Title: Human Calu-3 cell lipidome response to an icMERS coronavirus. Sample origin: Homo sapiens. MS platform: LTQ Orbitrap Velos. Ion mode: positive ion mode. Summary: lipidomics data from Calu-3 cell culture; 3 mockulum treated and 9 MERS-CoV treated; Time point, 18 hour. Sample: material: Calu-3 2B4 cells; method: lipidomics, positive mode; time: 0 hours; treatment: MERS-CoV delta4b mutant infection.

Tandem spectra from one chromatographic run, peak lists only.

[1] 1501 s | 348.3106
133.173[167]  150.965[272]  166.103[220]  230.180[229]  247.130[274]  253.320[452]  259.249[168]  288.315[159]  291.181[201]  320.276[256]  330.407[999]  331.357[169]  338.778[197]  340.351[187]

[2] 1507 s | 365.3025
95.133[51]  97.060[102]  109.137[68]  123.147[82]  185.021[50]  201.194[50]  223.285[47]  281.257[79]  305.321[113]  319.304[72]  323.371[45]  329.353[62]  347.360[999]  348.347[122]

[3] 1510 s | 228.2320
85.077[194]  110.069[104]  113.843[177]  136.991[219]  149.101[212]  151.817[107]  170.177[380]  175.168[179]  183.213[429]  192.053[180]  193.089[204]  200.108[104]  210.088[999]  211.095[424]

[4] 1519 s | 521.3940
164.875[116]  327.355[122]  379.311[60]  401.288[74]  405.350[64]  447.511[57]  461.427[218]  463.215[112]  475.487[57]  485.419[68]  503.492[999]  504.384[368]  505.209[98]  513.026[116]

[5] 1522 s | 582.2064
223.064[46]  255.263[67]  355.122[62]  371.178[999]  387.420[46]  496.429[127]  497.427[386]  498.453[164]  519.275[142]  525.488[65]  526.428[59]  564.465[57]  565.471[74]

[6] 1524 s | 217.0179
89.027[55]  95.086[40]  99.029[47]  111.126[49]  115.005[43]  141.034[56]  148.994[60]  155.055[879]  157.028[733]  161.066[165]  173.069[999]  175.173[193]  175.971[43]  199.080[700]

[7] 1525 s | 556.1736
345.416[50]  371.345[49]  415.398[40]  424.662[45]  451.503[37]  471.530[49]  474.387[34]  498.425[74]  513.456[224]  537.537[116]  538.511[999]  539.504[442]  547.603[175]  548.457[102]

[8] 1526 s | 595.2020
357.401[290]  401.292[172]  406.437[176]  494.457[241]  510.375[456]  513.401[168]  535.345[167]  537.452[383]  538.340[214]  551.241[178]  553.354[181]  576.584[198]  577.604[999]  578.595[296]

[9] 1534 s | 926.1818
340.225[145]  524.391[59]  534.384[37]  552.210[999]  570.236[344]  614.354[33]  825.991[34]  840.209[31]  841.471[136]  856.122[31]  868.644[60]  890.112[36]  908.908[90]  917.849[30]

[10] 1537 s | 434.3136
248.239[107]  320.956[269]  322.992[351]  325.036[174]  349.221[242]  353.274[92]  374.169[109]  377.349[160]  388.991[152]  398.404[173]  399.366[213]  402.383[94]  416.335[999]  417.461[902]

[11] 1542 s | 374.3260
146.133[36]  249.103[41]  255.254[43]  285.276[64]  311.337[38]  316.215[50]  326.392[387]  328.268[67]  329.168[39]  332.100[30]  342.382[30]  356.351[999]  357.292[516]  358.327[90]

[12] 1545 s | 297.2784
123.096[44]  171.099[53]  179.113[44]  185.209[42]  193.229[53]  213.183[95]  219.115[210]  219.917[35]  227.214[36]  239.103[58]  251.259[82]  265.216[75]  279.332[999]  280.210[131]

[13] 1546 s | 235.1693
113.064[46]  119.020[52]  123.109[66]  128.972[123]  137.052[92]  153.179[78]  165.201[99]  175.206[55]  179.108[449]  189.150[138]  192.982[363]  194.017[54]  217.156[999]  218.123[197]

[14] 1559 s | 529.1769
122.054[109]  155.152[128]  340.198[143]  441.455[169]  445.027[117]  446.405[111]  455.326[107]  469.398[157]  470.690[180]  473.323[132]  487.457[118]  494.591[139]  511.492[874]  512.254[999]

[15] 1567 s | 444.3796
128.954[592]  176.992[999]  197.244[203]  210.162[200]  274.910[330]  311.293[721]  352.401[201]  353.962[210]  360.060[208]  393.736[187]  403.110[212]  441.407[189]  444.384[447]

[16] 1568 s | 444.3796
177.024[617]  311.298[983]  359.169[519]  359.963[259]  381.345[298]  385.324[211]  386.208[308]  388.113[198]  389.379[190]  399.453[303]  426.383[900]  427.369[999]  428.193[579]  429.161[837]

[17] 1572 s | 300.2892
72.026[143]  111.097[50]  140.017[65]  185.226[51]  189.149[52]  226.210[105]  240.254[136]  254.249[139]  255.046[49]  257.096[44]  258.260[86]  265.247[148]  282.285[999]  283.227[437]

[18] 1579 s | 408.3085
220.088[138]  221.115[878]  222.176[238]  248.148[88]  249.190[366]  250.143[999]  266.131[834]  327.179[99]  334.397[82]  362.328[818]  363.311[730]  390.349[300]  391.337[288]  406.445[295]

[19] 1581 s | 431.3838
98.984[787]  113.108[26]  123.117[32]  149.046[29]  181.927[27]  197.902[31]  200.131[36]  208.953[161]  210.950[99]  223.225[27]  244.252[29]  311.295[221]  312.298[999]  332.718[36]

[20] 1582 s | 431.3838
131.029[80]  163.099[98]  173.165[380]  181.196[51]  191.139[117]  209.075[167]  226.219[117]  228.171[187]  244.072[999]  312.334[495]  318.914[131]  320.994[277]  343.063[83]  413.365[140]

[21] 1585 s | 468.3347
155.011[24]  294.315[538]  295.319[450]  296.322[999]  312.326[212]  313.329[201]  314.333[517]  393.298[59]  394.298[189]  448.319[23]  449.323[36]  450.325[622]  468.335[821]

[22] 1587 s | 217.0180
89.054[62]  95.077[54]  115.127[54]  129.113[101]  135.086[84]  143.058[29]  155.156[297]  157.137[394]  158.118[93]  159.204[62]  173.079[999]  176.084[44]  189.122[72]  199.061[922]

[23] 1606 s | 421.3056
123.070[38]  193.102[48]  291.350[39]  321.380[29]  335.887[49]  347.411[34]  361.422[87]  363.400[66]  365.258[63]  376.322[999]  377.220[37]  393.442[33]  403.408[635]  404.349[136]

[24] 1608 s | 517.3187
116.986[175]  321.220[722]  323.199[926]  385.299[120]  397.185[132]  429.235[132]  432.180[332]  447.343[142]  457.401[237]  459.486[167]  481.511[285]  499.441[999]  500.397[270]  508.434[130]

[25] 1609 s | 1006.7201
259.162[398]  277.218[999]  291.227[824]  295.180[855]  333.276[451]  351.365[523]  535.479[361]  549.344[318]  571.643[303]  627.664[655]  641.562[618]  659.576[454]  988.550[587]  989.771[335]

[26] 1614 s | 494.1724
289.285[62]  340.348[94]  409.003[88]  432.367[53]  433.383[61]  434.355[96]  436.487[82]  449.433[62]  451.375[84]  458.471[66]  475.353[747]  476.405[999]  477.389[158]  488.433[58]

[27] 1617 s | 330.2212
92.014[67]  98.984[121]  113.887[64]  128.953[275]  142.949[77]  174.069[71]  216.903[68]  270.243[234]  282.317[91]  294.316[103]  312.326[999]  318.203[77]

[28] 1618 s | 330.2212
124.112[24]  204.164[24]  210.199[33]  244.967[58]  253.048[122]  253.947[70]  267.211[54]  270.313[250]  272.277[27]  286.901[25]  294.263[26]  295.328[47]  312.277[999]  313.255[176]

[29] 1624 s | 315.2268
116.981[999]  121.048[233]  149.067[198]  163.122[240]  177.104[415]  189.137[504]  217.226[620]  231.139[587]  233.024[233]  259.124[374]  287.197[373]  288.182[231]  298.185[883]  301.333[293]

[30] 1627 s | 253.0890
59.042[243]  95.108[83]  123.095[166]  128.944[81]  151.069[115]  176.974[129]  183.165[97]  193.123[462]  195.026[592]  196.175[110]  207.177[128]  211.045[354]  217.256[127]  235.212[999]

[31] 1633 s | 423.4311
140.045[999]  140.980[46]  151.078[23]  225.170[24]  339.132[26]  349.322[166]  363.254[35]  365.398[31]  367.311[29]  405.343[391]  406.282[121]  414.912[60]

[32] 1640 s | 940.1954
339.984[123]  538.199[53]  566.173[999]  584.126[418]  827.614[21]  852.562[22]  853.648[94]  854.591[64]  855.590[45]  882.811[44]  923.000[69]

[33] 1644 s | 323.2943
95.085[481]  109.101[680]  113.060[990]  123.080[332]  123.117[764]  137.096[390]  137.132[599]  141.091[274]  151.112[279]  151.148[527]  165.164[309]  277.288[305]  305.283[318]  323.292[999]

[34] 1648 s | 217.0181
111.002[53]  118.974[86]  143.026[27]  144.063[44]  155.092[503]  157.027[429]  158.099[30]  171.088[30]  173.070[999]  173.911[35]  174.986[174]  176.154[50]  189.140[131]  199.158[533]

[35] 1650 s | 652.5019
171.047[518]  215.204[27]  227.148[999]  303.331[34]  510.518[20]  567.495[31]  594.658[29]  634.611[36]  635.549[190]

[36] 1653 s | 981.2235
308.893[297]  677.273[357]  711.543[432]  717.671[522]  868.648[342]  875.209[313]  885.698[308]  896.835[999]  914.112[398]  922.399[558]  923.630[294]  937.446[294]  951.928[299]  964.226[320]

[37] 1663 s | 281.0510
71.022[94]  81.054[125]  95.098[240]  97.135[215]  109.111[170]  123.142[208]  137.129[101]  155.103[72]  197.183[113]  207.118[70]  235.265[94]  239.132[105]  245.294[216]  263.276[999]

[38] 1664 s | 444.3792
99.883[87]  101.929[87]  109.101[256]  128.954[203]  135.866[89]  229.925[82]  291.768[86]  296.331[158]  300.327[463]  311.295[999]  325.311[149]  351.299[76]  426.432[385]

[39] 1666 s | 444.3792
223.197[178]  312.218[161]  314.301[157]  325.403[383]  340.830[308]  359.024[278]  380.920[294]  384.303[543]  388.294[182]  399.455[410]  401.028[180]  408.801[320]  427.492[999]  429.258[858]

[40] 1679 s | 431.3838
98.984[999]  109.101[41]  128.953[112]  138.150[33]  149.045[98]  151.042[51]  208.953[106]  311.293[75]  312.298[337]  326.983[68]  341.020[44]  343.016[186]  361.026[130]  431.390[97]

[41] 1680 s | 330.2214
128.953[254]  137.147[74]  210.934[94]  270.246[117]  270.963[86]  312.319[409]  313.301[999]

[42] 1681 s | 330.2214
148.060[39]  207.132[37]  246.280[42]  252.032[40]  253.064[83]  256.232[32]  267.212[35]  270.286[297]  271.189[63]  285.313[38]  287.101[44]  295.313[51]  312.364[942]  313.318[999]

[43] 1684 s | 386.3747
109.064[150]  124.871[144]  126.066[131]  128.954[249]  164.919[179]  194.001[139]  239.029[145]  275.330[149]  295.740[144]  301.105[162]  312.042[151]  325.327[309]  368.387[999]  369.279[184]

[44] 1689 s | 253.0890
97.115[63]  111.101[72]  151.135[112]  165.139[67]  169.080[88]  175.100[79]  177.137[56]  193.062[341]  195.109[277]  197.215[59]  207.227[139]  211.111[446]  235.245[999]  236.255[97]

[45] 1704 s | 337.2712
123.104[96]  125.106[89]  151.181[75]  169.197[90]  193.249[91]  221.121[87]  223.228[70]  225.235[85]  235.288[68]  249.217[110]  263.267[93]  301.369[165]  307.346[744]  319.285[999]

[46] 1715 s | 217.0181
111.084[129]  129.085[90]  129.985[130]  144.867[97]  147.097[90]  155.059[857]  157.052[550]  158.067[84]  170.166[58]  173.075[664]  175.100[170]  176.153[66]  189.225[218]  199.136[999]

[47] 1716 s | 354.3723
103.024[473]  111.055[37]  174.986[259]  193.127[41]  235.088[37]  254.251[41]  266.213[36]  267.158[106]  269.138[50]  279.155[39]  284.783[71]  318.356[52]  336.334[999]  337.293[636]

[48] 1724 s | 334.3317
109.113[288]  111.082[207]  123.135[215]  150.131[128]  178.086[142]  191.081[192]  192.071[144]  212.199[152]  277.274[203]  290.995[217]  298.306[231]  306.323[285]  316.304[647]  317.244[999]

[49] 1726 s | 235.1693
109.124[107]  113.081[112]  123.125[95]  129.013[91]  137.117[126]  140.079[129]  147.168[76]  151.106[176]  159.054[75]  177.120[97]  179.064[462]  193.040[367]  207.241[84]  217.148[999]

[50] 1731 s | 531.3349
361.304[118]  372.417[140]  376.232[133]  379.230[139]  410.443[120]  444.517[179]  446.011[351]  471.513[295]  472.468[364]  473.277[196]  475.440[509]  487.176[178]  500.953[298]  513.429[999]

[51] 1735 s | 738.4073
184.064[122]  496.344[87]  548.303[999]  549.336[237]  553.613[148]  614.881[75]  617.673[92]  640.761[109]  653.535[78]  679.801[207]  680.529[99]  682.424[112]  720.542[306]  721.664[220]

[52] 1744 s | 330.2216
130.108[96]  182.099[98]  199.081[97]  207.110[130]  233.124[130]  240.162[172]  244.994[233]  253.004[435]  267.130[88]  270.244[999]  294.358[91]  302.302[207]  312.228[737]  313.228[955]

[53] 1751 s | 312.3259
97.081[111]  185.052[77]  194.099[73]  210.096[100]  234.259[73]  252.234[231]  253.123[115]  254.087[105]  256.286[175]  267.203[227]  276.339[139]  294.210[999]  295.319[339]  304.252[83]

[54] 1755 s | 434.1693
98.984[210]  128.953[67]  153.096[32]  153.118[23]  163.061[128]  208.952[31]  210.950[58]  237.079[999]  299.800[23]  341.904[27]  351.296[24]

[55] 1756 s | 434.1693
237.059[291]  321.177[30]  322.059[25]  323.083[32]  349.009[21]  376.361[28]  385.120[999]  415.314[63]  416.976[377]

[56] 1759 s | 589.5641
306.264[999]  423.258[52]  469.438[69]  479.310[45]  485.418[37]  489.574[55]  504.239[109]  505.374[46]  529.299[74]  530.579[50]  545.916[46]  571.571[418]  572.526[125]  573.642[124]

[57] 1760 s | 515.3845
175.187[116]  247.126[102]  311.363[165]  395.429[107]  404.100[111]  430.152[166]  431.331[265]  441.460[132]  455.287[155]  459.472[270]  471.344[112]  497.338[999]  498.366[379]  499.421[145]

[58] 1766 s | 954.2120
340.019[170]  552.231[84]  580.314[999]  598.188[882]  701.396[47]  769.781[53]  771.624[49]  834.704[152]  836.456[59]  856.652[62]  867.598[161]  868.972[172]  935.459[68]  936.740[69]

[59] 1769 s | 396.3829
109.085[311]  111.094[171]  122.987[220]  137.059[207]  151.013[306]  152.194[161]  165.135[146]  179.169[166]  194.083[150]  234.212[154]  354.369[999]  355.409[215]  378.309[682]  379.355[223]

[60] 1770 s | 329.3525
149.158[97]  174.985[221]  177.006[195]  183.223[100]  206.083[114]  217.203[280]  245.134[272]  251.071[868]  253.022[999]  269.258[239]  271.290[127]  273.170[412]  311.293[805]  312.385[256]
